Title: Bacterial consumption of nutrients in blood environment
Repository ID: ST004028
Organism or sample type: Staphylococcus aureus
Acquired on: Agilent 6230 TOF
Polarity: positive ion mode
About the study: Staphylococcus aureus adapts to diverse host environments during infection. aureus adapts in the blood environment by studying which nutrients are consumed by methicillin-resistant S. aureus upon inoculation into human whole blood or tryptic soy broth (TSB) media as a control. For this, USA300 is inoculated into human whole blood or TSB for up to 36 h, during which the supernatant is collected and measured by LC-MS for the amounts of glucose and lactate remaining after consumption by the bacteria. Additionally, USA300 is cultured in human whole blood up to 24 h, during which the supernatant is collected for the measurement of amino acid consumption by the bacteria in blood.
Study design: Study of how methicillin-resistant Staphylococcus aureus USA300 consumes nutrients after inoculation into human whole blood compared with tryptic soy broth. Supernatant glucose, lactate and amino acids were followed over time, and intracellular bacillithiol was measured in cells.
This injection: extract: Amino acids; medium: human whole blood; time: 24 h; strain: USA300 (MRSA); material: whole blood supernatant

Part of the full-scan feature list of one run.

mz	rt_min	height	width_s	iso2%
170.131	11.29	9.1e3	12	-
305.169	11.29	7.0e3	12	-
481.351	11.29	6.2e3	4	-
348.087	11.31	1.3e4	6	-
364.060	11.31	1.2e4	5	-
416.066	11.31	7.0e3	6	-
168.113	11.31	6.9e3	13	-
429.309	11.34	7.1e3	10	-
156.052	11.36	2.1e4	13	-
177.151	11.36	7.9e3	37	-
216.176	11.36	6.8e3	5	-
261.141	11.38	1.0e4	16	-
86.062	11.38	8.0e3	57	-
271.185	11.39	2.6e4	101	-
182.140	11.39	2.2e4	39	-
157.050	11.39	1.1e4	21	-
309.137	11.39	7.8e3	11	-
227.140	11.39	6.8e3	11	-
265.180	11.41	1.6e4	22	-
259.098	11.41	1.3e4	7	-
165.108	11.41	1.3e4	14	-
137.111	11.41	6.8e3	18	-
255.112	11.41	6.6e3	14	-
189.057	11.43	3.5e4	59	-
142.116	11.43	1.7e4	44	-
293.171	11.43	9.8e3	21	-
285.115	11.43	7.0e3	35	-
109.079	11.44	1.7e4	20	-
327.137	11.44	9.6e3	10	-
369.243	11.44	7.0e3	17	-
241.093	11.44	6.5e3	21	-
217.114	11.46	1.4e4	12	-
114.096	11.46	1.2e4	21	-
166.104	11.46	1.1e4	16	-
185.074	11.46	8.5e3	14	-
277.153	11.46	7.3e3	8	-
276.164	11.48	7.7e3	13	-
391.088	11.48	7.5e3	16	-
153.102	11.49	6.8e3	17	-
196.100	11.49	6.3e3	24	-
232.903	11.49	6.2e3	83	-
158.159	11.51	1.1e4	12	-
172.194	11.51	7.0e3	12	-
269.114	11.53	2.6e4	13	-
103.130	11.54	1.4e4	173	-
481.352	11.54	8.3e3	4	-
172.193	11.54	7.1e3	210	-
259.143	11.58	1.5e4	5	-
429.320	11.58	7.4e3	18	-
128.072	11.58	6.4e3	15	-
160.092	11.58	6.2e3	13	-
262.183	11.59	2.2e4	30	-
131.575	11.59	1.1e4	16	-
198.161	11.59	9.9e3	15	-
151.089	11.59	8.6e3	64	-
86.097	11.59	7.3e3	99	-
651.269	11.59	6.5e3	8	-
185.117	11.59	6.3e3	18	-
381.204	11.61	6.8e3	27	-
258.041	11.61	6.4e3	57	-
226.958	11.63	1.3e4	65	-
170.131	11.63	1.1e4	8	-
311.142	11.64	1.3e4	25	-
199.997	11.64	1.2e4	84	-
276.163	11.64	7.0e3	10	-
255.108	11.64	6.9e3	16	-
217.012	11.64	6.5e3	67	-
155.128	11.66	1.7e4	54	-
337.178	11.66	1.6e4	18	-
160.089	11.66	7.4e3	17	-
87.057	11.68	2.8e4	60	-
169.089	11.68	2.3e4	68	-
722.301	11.68	2.1e4	7	-
706.327	11.68	1.6e4	7	-
319.170	11.68	1.3e4	15	-
251.118	11.68	1.2e4	36	-
492.323	11.68	1.1e4	14	-
281.144	11.68	6.3e3	6	-
69.046	11.69	2.7e4	61	-
484.326	11.69	1.4e4	5	-
505.192	11.69	8.2e3	52	-
273.166	11.69	8.1e3	17	-
80.950	11.69	7.5e3	53	-
191.054	11.69	7.3e3	37	-
157.079	11.71	2.2e4	15	-
354.232	11.71	1.6e4	152	-
259.144	11.71	1.6e4	8	-
135.113	11.71	1.3e4	24	-
178.063	11.71	1.2e4	7	-
293.167	11.71	1.1e4	26	-
247.170	11.73	1.6e4	9	-
166.598	11.73	1.2e4	13	-
136.115	11.73	9.6e3	9	-
277.161	11.73	8.4e3	13	-
283.106	11.73	8.0e3	11	-
193.103	11.73	7.1e3	25	-
143.004	11.74	7.9e3	38	-
157.133	11.74	7.9e3	25	-
158.158	11.76	1.4e4	201	-
291.163	11.76	9.0e3	11	-
138.584	11.76	7.4e3	12	-
280.176	11.76	6.2e3	6	-
353.135	11.78	1.2e4	24	-
136.118	11.78	1.0e4	7	-
391.085	11.78	9.4e3	18	-
269.108	11.79	2.7e4	32	-
311.146	11.79	1.2e4	12	-
157.048	11.79	1.1e4	6	-
385.296	11.79	8.0e3	75	-
279.158	11.81	8.2e3	20	-
255.109	11.81	7.2e3	11	-
279.216	11.81	7.0e3	45	-
168.112	11.81	6.9e3	12	-
251.184	11.81	6.3e3	18	-
327.133	11.83	1.1e4	16	-
261.137	11.84	1.0e4	23	-
115.088	11.84	8.6e3	19	-
196.106	11.84	8.0e3	8	-
473.346	11.86	2.1e4	9	-
375.147	11.86	8.3e3	10	-
490.228	11.86	7.1e3	26	-
462.219	11.86	7.0e3	48	-
327.061	11.86	6.8e3	9	-
484.838	11.86	6.8e3	17	-
191.080	11.88	2.9e4	12	-
70.066	11.88	2.2e4	16	-
359.173	11.88	1.7e4	10	-
135.109	11.88	1.6e4	34	-
331.158	11.88	1.4e4	14	-
222.126	11.88	8.4e3	4	-
427.165	11.88	8.2e3	5	-
513.250	11.88	7.7e3	4	-
57.071	11.88	6.6e3	108	-
287.099	11.89	8.9e3	22	-
585.276	11.89	7.6e3	203	-
629.300	11.89	6.6e3	177	-
371.251	11.89	6.4e3	5	-
235.148	11.89	6.4e3	36	-
215.130	11.91	1.3e4	44	-
53.006	11.91	6.2e3	42	-
61.042	11.93	3.3e4	17	-
429.319	11.93	8.1e3	40	-
323.172	11.93	7.0e3	12	-
429.239	11.93	6.3e3	21	-
295.213	11.94	1.3e4	109	-
378.200	11.94	8.6e3	139	-
408.317	11.94	8.5e3	17	-
253.123	11.94	7.1e3	6	-
466.340	11.94	6.9e3	15	-
377.181	11.96	7.6e3	13	-
285.122	11.96	6.6e3	12	-
405.115	11.98	1.8e4	48	-
267.133	11.98	9.1e3	7	-
424.291	11.98	9.0e3	42	-
55.053	11.98	8.3e3	84	-
207.061	11.99	3.2e4	10	-
527.255	11.99	2.0e4	5	-
114.093	11.99	1.5e4	95	-
271.115	11.99	1.0e4	11	-
365.182	11.99	8.5e3	12	-
191.138	11.99	8.1e3	8	-
543.235	11.99	7.7e3	10	-
520.345	11.99	7.6e3	90	-
151.130	11.99	7.2e3	80	-
700.319	11.99	6.7e3	21	-
400.315	11.99	6.2e3	57	-
162.147	12.01	1.8e4	77	-
712.407	12.01	1.7e4	12	-
406.334	12.01	1.4e4	18	-
615.327	12.01	1.3e4	5	-
198.161	12.01	1.3e4	9	-
204.152	12.01	9.8e3	5	-
541.251	12.01	7.1e3	48	-
351.186	12.01	6.4e3	42	-
422.307	12.03	1.7e4	29	-
384.159	12.03	1.4e4	146	-
166.092	12.03	1.4e4	6	-
166.130	12.03	8.9e3	8	-
198.121	12.03	7.9e3	34	-
497.258	12.03	6.7e3	17	-
257.137	12.03	6.3e3	14	-
295.154	12.04	1.7e4	66	42
250.182	12.04	1.5e4	35	-
447.149	12.04	1.3e4	50	-
265.163	12.04	1.3e4	8	-
92.073	12.06	1.5e4	129	-
74.059	12.06	1.0e4	14	-
82.999	12.08	3.1e4	13	-
391.089	12.08	9.5e3	16	-
265.105	12.08	9.4e3	9	-
82.503	12.08	7.9e3	7	-
305.162	12.08	7.7e3	46	-
118.530	12.09	3.3e4	12	-
241.033	12.09	2.6e4	10	-
109.525	12.09	2.6e4	14	-
278.215	12.09	2.3e4	385	-
141.962	12.09	1.4e4	12	-
293.160	12.09	1.0e4	20	-
68.997	12.09	9.9e3	41	-
97.518	12.09	9.0e3	9	-
